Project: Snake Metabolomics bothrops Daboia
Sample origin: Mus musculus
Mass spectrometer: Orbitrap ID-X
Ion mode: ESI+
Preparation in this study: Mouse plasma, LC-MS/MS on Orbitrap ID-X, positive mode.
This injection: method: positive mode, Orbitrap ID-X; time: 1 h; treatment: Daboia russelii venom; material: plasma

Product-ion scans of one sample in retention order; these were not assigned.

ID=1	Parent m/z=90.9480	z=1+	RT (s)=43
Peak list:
72.9373 ... 100
90.9479 ... 91
55.9346 ... 15
57.9350 ... 5
82.9977 ... 4
51.8981 ... 4

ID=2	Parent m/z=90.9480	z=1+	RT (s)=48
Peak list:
72.9373 ... 100
90.9479 ... 72
55.9345 ... 17
84.9951 ... 4
56.9156 ... 4
58.9058 ... 3
73.0222 ... 3
69.0268 ... 3

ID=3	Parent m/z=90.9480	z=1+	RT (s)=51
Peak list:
72.9373 ... 100
90.9479 ... 86
55.9345 ... 18
78.9260 ... 4
73.0378 ... 4
54.0596 ... 4

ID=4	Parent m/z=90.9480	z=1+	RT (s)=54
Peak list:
72.9373 ... 100
90.9479 ... 80
55.9345 ... 19
58.0734 ... 4

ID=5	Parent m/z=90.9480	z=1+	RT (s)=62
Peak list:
72.9373 ... 100
90.9479 ... 87
55.9345 ... 13
78.0125 ... 4
57.9350 ... 4

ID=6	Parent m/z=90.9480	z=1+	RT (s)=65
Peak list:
72.9373 ... 100
90.9479 ... 72
55.9346 ... 14
65.0387 ... 5
57.9350 ... 5

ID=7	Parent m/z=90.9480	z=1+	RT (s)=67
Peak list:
72.9374 ... 100
90.9479 ... 86
55.9346 ... 13
84.8741 ... 3
60.8857 ... 3
85.9948 ... 3

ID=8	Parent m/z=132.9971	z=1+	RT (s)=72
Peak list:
105.0035 ... 100
86.9929 ... 53
68.9824 ... 19
123.0141 ... 17
132.9985 ... 8
86.9560 ... 5
56.9424 ... 3
56.9650 ... 3

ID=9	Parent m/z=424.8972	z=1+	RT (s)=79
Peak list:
90.9769 ... 100
220.9349 ... 62
288.9224 ... 44

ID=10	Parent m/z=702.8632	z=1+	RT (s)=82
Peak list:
226.9517 ... 100
90.9769 ... 62
158.9643 ... 50
362.9265 ... 36
430.9141 ... 18
294.9394 ... 9

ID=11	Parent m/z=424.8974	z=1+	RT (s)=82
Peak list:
90.9769 ... 100
220.9348 ... 60
288.9222 ... 41

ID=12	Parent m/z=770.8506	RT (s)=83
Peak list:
226.9518 ... 100
158.9643 ... 46
362.9268 ... 39
90.9769 ... 37
430.9143 ... 30
294.9395 ... 6
498.9016 ... 5

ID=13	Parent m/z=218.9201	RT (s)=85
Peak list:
82.9451 ... 100
90.9768 ... 21
159.0507 ... 11
177.0612 ... 7

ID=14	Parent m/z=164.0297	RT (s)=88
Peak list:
62.9819 ... 100
120.0034 ... 48
164.0296 ... 16
55.9345 ... 5
90.9480 ... 4

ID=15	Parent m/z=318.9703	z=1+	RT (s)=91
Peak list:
80.9481 ... 100
203.0526 ... 91
138.9066 ... 20
203.0152 ... 8

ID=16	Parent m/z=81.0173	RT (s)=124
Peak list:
65.9938 ... 100
81.0173 ... 54
63.0067 ... 16
64.0145 ... 6
64.9859 ... 4

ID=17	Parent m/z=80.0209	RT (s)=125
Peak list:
80.0248 ... 100
63.9980 ... 99
65.0013 ... 98
64.9975 ... 72
80.0210 ... 33
62.0142 ... 29
63.0221 ... 11
62.0103 ... 10
62.9902 ... 5
63.0181 ... 4

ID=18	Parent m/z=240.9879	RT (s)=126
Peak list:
84.9599 ... 100
180.9844 ... 38
162.9738 ... 25
102.9705 ... 15
56.9650 ... 4

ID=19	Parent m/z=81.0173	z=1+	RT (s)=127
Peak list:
65.9938 ... 100
81.0173 ... 52
63.0067 ... 15
64.0145 ... 6
64.9860 ... 4

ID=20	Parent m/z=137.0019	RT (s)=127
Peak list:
86.0038 ... 100
76.9985 ... 30
95.0091 ... 28
116.0054 ... 21
107.0002 ... 11
56.9650 ... 8
63.9979 ... 5
77.9882 ... 4
79.0214 ... 3

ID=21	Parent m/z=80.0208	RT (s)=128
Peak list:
80.0248 ... 100
63.9980 ... 99
65.0013 ... 96
64.9974 ... 77
80.0210 ... 35
62.0142 ... 31
63.0221 ... 12
62.0103 ... 12
63.0181 ... 5
62.9902 ... 4

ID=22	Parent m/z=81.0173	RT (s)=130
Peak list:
65.9937 ... 100
81.0172 ... 52
63.0066 ... 16
64.0145 ... 6
64.9859 ... 5

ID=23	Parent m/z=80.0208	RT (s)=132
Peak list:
63.9979 ... 100
80.0248 ... 93
65.0013 ... 87
64.9973 ... 71
80.0209 ... 38
62.0142 ... 29
62.0102 ... 12
63.0220 ... 11
62.9901 ... 5
63.0181 ... 3

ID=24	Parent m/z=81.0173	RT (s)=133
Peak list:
65.9937 ... 100
81.0172 ... 55
63.0066 ... 16
64.0145 ... 6
64.9859 ... 5

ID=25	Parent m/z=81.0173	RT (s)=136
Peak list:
65.9937 ... 100
81.0172 ... 50
63.0066 ... 16
64.0145 ... 6
64.9859 ... 5

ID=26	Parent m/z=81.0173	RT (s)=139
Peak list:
65.9937 ... 100
81.0172 ... 52
63.0066 ... 16
64.0145 ... 6
64.9859 ... 4

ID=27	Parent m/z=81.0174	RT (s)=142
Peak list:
65.9937 ... 100
81.0172 ... 54
63.0066 ... 15
64.0145 ... 7
64.9859 ... 4

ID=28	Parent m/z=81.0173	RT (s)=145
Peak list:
65.9937 ... 100
81.0172 ... 57
63.0066 ... 16
64.0145 ... 6
64.9859 ... 6

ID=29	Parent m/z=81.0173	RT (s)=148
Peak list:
65.9937 ... 100
81.0172 ... 56
63.0066 ... 16
64.0144 ... 6
64.9859 ... 5

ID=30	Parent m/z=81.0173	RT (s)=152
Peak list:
65.9937 ... 100
81.0172 ... 52
63.0066 ... 17
64.0144 ... 7
64.9859 ... 4

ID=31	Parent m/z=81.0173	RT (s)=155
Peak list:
65.9937 ... 100
81.0172 ... 58
63.0066 ... 15
64.0145 ... 6
64.9859 ... 5

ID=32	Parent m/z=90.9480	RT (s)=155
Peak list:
72.9373 ... 100
90.9479 ... 69
55.9346 ... 13
65.0386 ... 7

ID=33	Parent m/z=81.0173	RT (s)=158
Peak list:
65.9937 ... 100
81.0172 ... 50
63.0066 ... 15
64.0144 ... 6
64.9859 ... 5

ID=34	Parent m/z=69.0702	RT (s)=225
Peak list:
56.3835 ... 100

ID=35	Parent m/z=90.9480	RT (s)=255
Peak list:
72.9373 ... 100
90.9479 ... 66
55.9346 ... 17
57.9351 ... 9
59.9305 ... 9
58.9429 ... 7
69.0930 ... 5

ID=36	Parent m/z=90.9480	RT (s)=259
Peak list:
72.9373 ... 100
90.9479 ... 69
55.9346 ... 12
57.9349 ... 7

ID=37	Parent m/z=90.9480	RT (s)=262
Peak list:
72.9373 ... 100
90.9479 ... 89
55.9346 ... 14
57.9349 ... 9

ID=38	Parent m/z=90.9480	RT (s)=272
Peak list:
72.9373 ... 100
90.9479 ... 79
55.9347 ... 11
65.0388 ... 6
57.0386 ... 5

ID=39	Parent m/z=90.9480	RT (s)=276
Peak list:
72.9373 ... 100
90.9479 ... 95
55.9346 ... 14
58.9428 ... 10
74.8907 ... 6
70.0221 ... 6

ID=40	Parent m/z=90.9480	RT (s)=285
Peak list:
72.9373 ... 100
90.9479 ... 83
57.9350 ... 10
55.9346 ... 8
56.9261 ... 5

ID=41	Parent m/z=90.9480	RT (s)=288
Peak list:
72.9373 ... 100
90.9479 ... 96
55.9346 ... 13
57.9351 ... 9
58.9430 ... 9

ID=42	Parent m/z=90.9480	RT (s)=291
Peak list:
72.9373 ... 100
90.9479 ... 64
55.9347 ... 11
57.9350 ... 8
58.9429 ... 5
59.9305 ... 5
60.8934 ... 5

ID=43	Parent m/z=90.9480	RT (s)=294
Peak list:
72.9373 ... 100
90.9479 ... 65
55.9345 ... 17
57.9351 ... 10
62.9837 ... 5
62.0216 ... 5
68.9570 ... 5
77.0284 ... 5

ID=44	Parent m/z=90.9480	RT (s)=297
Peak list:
72.9373 ... 100
90.9479 ... 84
55.9345 ... 15
58.9428 ... 7

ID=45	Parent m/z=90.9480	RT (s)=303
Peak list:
72.9373 ... 100
90.9479 ... 94
55.9346 ... 11
57.9351 ... 9
58.9428 ... 8
59.9306 ... 7

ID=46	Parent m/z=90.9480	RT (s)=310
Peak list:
72.9373 ... 100
90.9479 ... 73
55.9345 ... 21
57.9351 ... 10
58.9428 ... 6
55.9374 ... 6

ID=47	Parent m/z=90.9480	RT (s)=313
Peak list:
72.9373 ... 100
90.9479 ... 82
55.9346 ... 14
58.9430 ... 7
57.9350 ... 6
75.0030 ... 6
66.0785 ... 6

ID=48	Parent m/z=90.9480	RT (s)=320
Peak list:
72.9373 ... 100
90.9479 ... 74
55.9346 ... 16
57.9350 ... 7

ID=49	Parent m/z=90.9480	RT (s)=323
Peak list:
72.9373 ... 100
90.9479 ... 70
55.9346 ... 12
76.8881 ... 5

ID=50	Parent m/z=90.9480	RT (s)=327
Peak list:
72.9373 ... 100
90.9479 ... 72
55.9346 ... 13
57.9350 ... 8
58.9429 ... 6
59.9305 ... 6

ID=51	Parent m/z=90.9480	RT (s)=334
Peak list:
72.9373 ... 100
90.9479 ... 73
55.9346 ... 17
59.9304 ... 6

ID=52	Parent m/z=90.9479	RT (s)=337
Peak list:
72.9373 ... 100
90.9479 ... 94
55.9345 ... 18
59.9306 ... 8
58.9427 ... 7

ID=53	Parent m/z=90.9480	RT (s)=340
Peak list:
72.9373 ... 100
90.9479 ... 63
55.9346 ... 11
57.9350 ... 6

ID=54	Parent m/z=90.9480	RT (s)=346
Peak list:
72.9373 ... 100
90.9479 ... 77
55.9346 ... 11
57.9352 ... 6
58.9430 ... 6

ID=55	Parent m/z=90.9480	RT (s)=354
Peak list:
72.9373 ... 100
90.9479 ... 86
55.9346 ... 11
57.9351 ... 8
79.9000 ... 5

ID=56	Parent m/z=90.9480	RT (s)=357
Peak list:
72.9373 ... 100
90.9479 ... 79
55.9346 ... 11
57.9350 ... 8

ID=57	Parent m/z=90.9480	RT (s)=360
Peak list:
72.9373 ... 100
90.9479 ... 66
55.9346 ... 16
57.9350 ... 11
58.9428 ... 7
68.0115 ... 5

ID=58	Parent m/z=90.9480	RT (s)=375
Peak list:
72.9373 ... 100
90.9479 ... 88
55.9346 ... 12
57.9351 ... 6
86.9819 ... 6
82.0419 ... 6
51.9267 ... 6
54.0789 ... 5
61.9808 ... 5

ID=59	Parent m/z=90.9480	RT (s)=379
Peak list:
72.9373 ... 100
90.9480 ... 80
55.9346 ... 16
58.9429 ... 9
57.9350 ... 8
53.9886 ... 5
67.0724 ... 5

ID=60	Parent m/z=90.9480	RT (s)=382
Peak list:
72.9373 ... 100
90.9479 ... 84
55.9346 ... 16
63.0388 ... 5
53.0351 ... 5

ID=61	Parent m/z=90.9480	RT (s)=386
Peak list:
72.9374 ... 100
90.9479 ... 77
55.9346 ... 15
57.9350 ... 9

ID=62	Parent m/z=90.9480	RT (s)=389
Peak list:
72.9374 ... 100
90.9479 ... 74
55.9346 ... 12
58.9428 ... 11
75.9457 ... 6
57.9350 ... 6

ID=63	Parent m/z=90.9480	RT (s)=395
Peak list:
72.9374 ... 100
90.9479 ... 71
55.9347 ... 21
57.9351 ... 10

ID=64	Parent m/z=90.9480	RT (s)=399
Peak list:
72.9373 ... 100
90.9479 ... 74
55.9346 ... 11
53.9779 ... 7

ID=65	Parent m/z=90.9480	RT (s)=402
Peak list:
72.9373 ... 100
90.9479 ... 83
55.9346 ... 16
59.9305 ... 7
56.0665 ... 5

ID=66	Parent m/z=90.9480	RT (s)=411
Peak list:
72.9374 ... 100
90.9480 ... 75
55.9347 ... 13
57.9350 ... 12

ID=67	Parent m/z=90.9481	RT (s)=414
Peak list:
72.9374 ... 100
90.9480 ... 95
57.9351 ... 14
55.9347 ... 14
80.0246 ... 5

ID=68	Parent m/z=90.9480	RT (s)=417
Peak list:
72.9373 ... 100
90.9479 ... 75
57.9350 ... 15
55.9346 ... 12
59.9305 ... 8
60.9384 ... 6

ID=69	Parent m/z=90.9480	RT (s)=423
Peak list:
72.9374 ... 100
90.9479 ... 69
55.9345 ... 14
57.9350 ... 9

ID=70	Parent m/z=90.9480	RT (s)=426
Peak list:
72.9373 ... 100
90.9479 ... 76
55.9346 ... 24
70.0088 ... 6

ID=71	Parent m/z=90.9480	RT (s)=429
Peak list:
72.9373 ... 100
90.9479 ... 96
55.9346 ... 14
57.9351 ... 9
58.9429 ... 6
62.9246 ... 6

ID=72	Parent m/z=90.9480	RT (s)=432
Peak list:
72.9373 ... 100
90.9479 ... 90
55.9346 ... 17
57.9350 ... 11
59.9303 ... 8
52.9387 ... 7

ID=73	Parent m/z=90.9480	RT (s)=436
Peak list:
72.9373 ... 100
90.9479 ... 65
55.9346 ... 14
57.9350 ... 8
58.9427 ... 5

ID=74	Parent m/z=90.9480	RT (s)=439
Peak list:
72.9373 ... 100
90.9479 ... 76
57.9350 ... 14
55.9346 ... 13
58.9429 ... 9
59.9305 ... 8
77.0163 ... 5

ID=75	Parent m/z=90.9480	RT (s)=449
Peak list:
72.9373 ... 100
90.9479 ... 88
55.9345 ... 16
57.9351 ... 11
72.0186 ... 6
77.0301 ... 5
62.9718 ... 5

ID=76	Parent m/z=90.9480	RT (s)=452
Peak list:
72.9373 ... 100
90.9479 ... 71
55.9346 ... 18
74.9410 ... 6
85.0217 ... 5
66.8986 ... 5

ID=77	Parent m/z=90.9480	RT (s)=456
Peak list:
72.9373 ... 100
90.9479 ... 61
55.9346 ... 10
52.8976 ... 6
74.0138 ... 5

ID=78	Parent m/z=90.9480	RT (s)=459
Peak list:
72.9373 ... 100
90.9479 ... 71
55.9346 ... 14
58.9428 ... 6
89.1207 ... 5
58.0252 ... 4

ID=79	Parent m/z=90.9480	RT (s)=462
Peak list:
72.9373 ... 100
90.9479 ... 84
55.9345 ... 20
57.9350 ... 9
59.9305 ... 5
73.9734 ... 5

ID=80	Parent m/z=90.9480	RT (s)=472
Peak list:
72.9374 ... 100
90.9479 ... 59
55.9346 ... 14
57.9350 ... 7
59.9305 ... 5
70.0640 ... 4
67.8804 ... 4

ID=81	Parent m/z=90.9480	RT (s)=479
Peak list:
72.9373 ... 100
90.9479 ... 72
55.9346 ... 19
58.9429 ... 7

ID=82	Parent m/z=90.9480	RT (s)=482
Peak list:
72.9373 ... 100
90.9479 ... 76
57.9350 ... 14
55.9346 ... 10

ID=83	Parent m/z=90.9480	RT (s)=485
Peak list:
72.9373 ... 100
90.9479 ... 85
57.9351 ... 12
55.9346 ... 9
68.9758 ... 6

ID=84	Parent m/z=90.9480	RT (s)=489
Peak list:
72.9373 ... 100
90.9479 ... 82
55.9346 ... 16
57.9351 ... 8

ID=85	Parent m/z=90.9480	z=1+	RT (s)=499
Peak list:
72.9373 ... 100
90.9479 ... 94
55.9345 ... 20
57.9350 ... 9
58.9427 ... 8
59.9305 ... 7
59.9636 ... 5

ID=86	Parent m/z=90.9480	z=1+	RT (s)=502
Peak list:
72.9374 ... 100
90.9480 ... 73
55.9346 ... 10
57.9350 ... 7
82.0604 ... 6
79.9197 ... 6
58.9428 ... 6

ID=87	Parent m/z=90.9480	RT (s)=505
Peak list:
72.9374 ... 100
90.9479 ... 69
55.9346 ... 12
50.9574 ... 6
57.9349 ... 6
74.0298 ... 5

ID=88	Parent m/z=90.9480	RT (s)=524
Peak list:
72.9373 ... 100
90.9479 ... 78
55.9346 ... 16
80.9859 ... 7
58.9427 ... 7

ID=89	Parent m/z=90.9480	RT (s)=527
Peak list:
72.9373 ... 100
90.9479 ... 67
55.9346 ... 11

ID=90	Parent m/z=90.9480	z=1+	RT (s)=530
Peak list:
72.9373 ... 100
90.9479 ... 86
57.9350 ... 14
55.9346 ... 13
59.9305 ... 7
77.0948 ... 5

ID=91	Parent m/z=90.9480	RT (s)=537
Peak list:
72.9373 ... 100
90.9479 ... 79
55.9346 ... 20
57.9350 ... 10
59.9304 ... 7

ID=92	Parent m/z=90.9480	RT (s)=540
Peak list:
72.9373 ... 100
90.9479 ... 78
55.9345 ... 16
57.9350 ... 9
58.9428 ... 8
67.9294 ... 6
86.0444 ... 5

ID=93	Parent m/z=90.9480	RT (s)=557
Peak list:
72.9374 ... 100
90.9480 ... 71
55.9346 ... 13
57.9351 ... 8

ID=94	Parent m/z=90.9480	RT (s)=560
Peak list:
72.9373 ... 100
90.9479 ... 82
55.9346 ... 18
57.9350 ... 10
58.9430 ... 7
65.0599 ... 6
77.0894 ... 5

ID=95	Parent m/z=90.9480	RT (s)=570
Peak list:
72.9373 ... 100
90.9479 ... 69
55.9346 ... 14
57.9350 ... 8
89.0031 ... 5
57.9181 ... 5
65.0388 ... 5

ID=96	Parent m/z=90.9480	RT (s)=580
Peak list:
72.9373 ... 100
90.9479 ... 83
55.9346 ... 13
58.9428 ... 8
57.9352 ... 6
52.9721 ... 5

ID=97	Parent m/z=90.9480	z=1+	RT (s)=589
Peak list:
72.9373 ... 100
90.9479 ... 70
55.9346 ... 18
57.9350 ... 13
58.9428 ... 10
59.9304 ... 7
71.9359 ... 6
57.9016 ... 6
62.0938 ... 5

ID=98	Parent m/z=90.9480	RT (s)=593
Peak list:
72.9373 ... 100
90.9479 ... 81
57.9351 ... 11
55.9346 ... 10
58.9428 ... 10
52.0196 ... 7

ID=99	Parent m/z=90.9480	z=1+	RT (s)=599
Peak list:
72.9373 ... 100
90.9479 ... 75
57.9350 ... 16
55.9346 ... 8
58.9428 ... 8
70.8771 ... 6

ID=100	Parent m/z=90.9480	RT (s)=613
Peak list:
72.9374 ... 100
90.9479 ... 73
55.9346 ... 17
57.9351 ... 11
58.9428 ... 9
54.9495 ... 6
67.0848 ... 5

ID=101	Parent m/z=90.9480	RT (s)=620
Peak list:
72.9373 ... 100
90.9479 ... 81
55.9346 ... 12
57.9350 ... 10
75.9456 ... 5

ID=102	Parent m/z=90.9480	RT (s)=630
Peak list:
72.9374 ... 100
90.9479 ... 79
55.9346 ... 19
57.9351 ... 11
58.9428 ... 7

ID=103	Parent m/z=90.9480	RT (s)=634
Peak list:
72.9373 ... 100
90.9479 ... 71
55.9346 ... 16
57.9350 ... 11
58.9430 ... 6
59.9272 ... 5

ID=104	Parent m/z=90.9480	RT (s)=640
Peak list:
72.9374 ... 100
90.9479 ... 59
55.9347 ... 12
57.9351 ... 11
63.0182 ... 7
88.8777 ... 7
75.9459 ... 6
59.9305 ... 6
66.8827 ... 5

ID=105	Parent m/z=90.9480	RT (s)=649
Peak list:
72.9373 ... 100
90.9479 ... 61
55.9346 ... 11
58.9428 ... 7

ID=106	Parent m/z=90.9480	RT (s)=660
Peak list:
72.9374 ... 100
90.9479 ... 79
55.9346 ... 11
57.9350 ... 8
79.9556 ... 7
58.9428 ... 7

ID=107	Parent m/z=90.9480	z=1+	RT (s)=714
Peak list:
72.9373 ... 100
90.9479 ... 64
55.9346 ... 12
57.9350 ... 11
58.9428 ... 7

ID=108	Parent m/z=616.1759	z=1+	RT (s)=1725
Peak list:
616.1771 ... 100
557.1639 ... 56
498.1506 ... 33
497.1433 ... 2

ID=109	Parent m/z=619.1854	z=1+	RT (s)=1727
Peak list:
619.1841 ... 100
560.1710 ... 44
501.1579 ... 19
559.1685 ... 17
500.1547 ... 12
499.1522 ... 9
558.1659 ... 8
498.1482 ... 2

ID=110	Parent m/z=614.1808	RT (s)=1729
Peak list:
614.1812 ... 100
555.1683 ... 60
496.1551 ... 35
572.1509 ... 3
495.1473 ... 2

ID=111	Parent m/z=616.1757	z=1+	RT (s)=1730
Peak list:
616.1764 ... 100
557.1632 ... 64
498.1497 ... 36
497.1425 ... 3
558.1661 ... 2

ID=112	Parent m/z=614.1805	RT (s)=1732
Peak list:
614.1810 ... 100
555.1681 ... 63
496.1552 ... 35
572.1507 ... 3
495.1475 ... 2

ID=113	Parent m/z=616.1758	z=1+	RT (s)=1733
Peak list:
616.1763 ... 100
557.1631 ... 63
498.1497 ... 33
497.1423 ... 2

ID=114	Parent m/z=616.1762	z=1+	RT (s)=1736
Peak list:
616.1763 ... 100
557.1632 ... 62
498.1498 ... 34
497.1426 ... 2

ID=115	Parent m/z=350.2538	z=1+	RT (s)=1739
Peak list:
171.1203 ... 100
133.1045 ... 72
105.0732 ... 64
143.0887 ... 18
135.0838 ... 15
107.0524 ... 12
350.2545 ... 12
87.0626 ... 11
109.0317 ... 10
218.1575 ... 10

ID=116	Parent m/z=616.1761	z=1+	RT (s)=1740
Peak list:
616.1767 ... 100
557.1635 ... 61
498.1499 ... 33
558.1655 ... 2
497.1430 ... 2

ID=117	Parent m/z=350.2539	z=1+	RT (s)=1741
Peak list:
171.1203 ... 100
133.1046 ... 77
105.0732 ... 75
143.0889 ... 23
107.0525 ... 14
135.0838 ... 14
350.2546 ... 14
87.0627 ... 12
109.0318 ... 10
218.1575 ... 9

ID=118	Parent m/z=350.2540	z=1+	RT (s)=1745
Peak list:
171.1202 ... 100
133.1045 ... 85
105.0732 ... 76
143.0888 ... 22
135.0838 ... 17
107.0524 ... 14
87.0626 ... 13
350.2545 ... 12
218.1577 ... 11
109.0317 ... 10
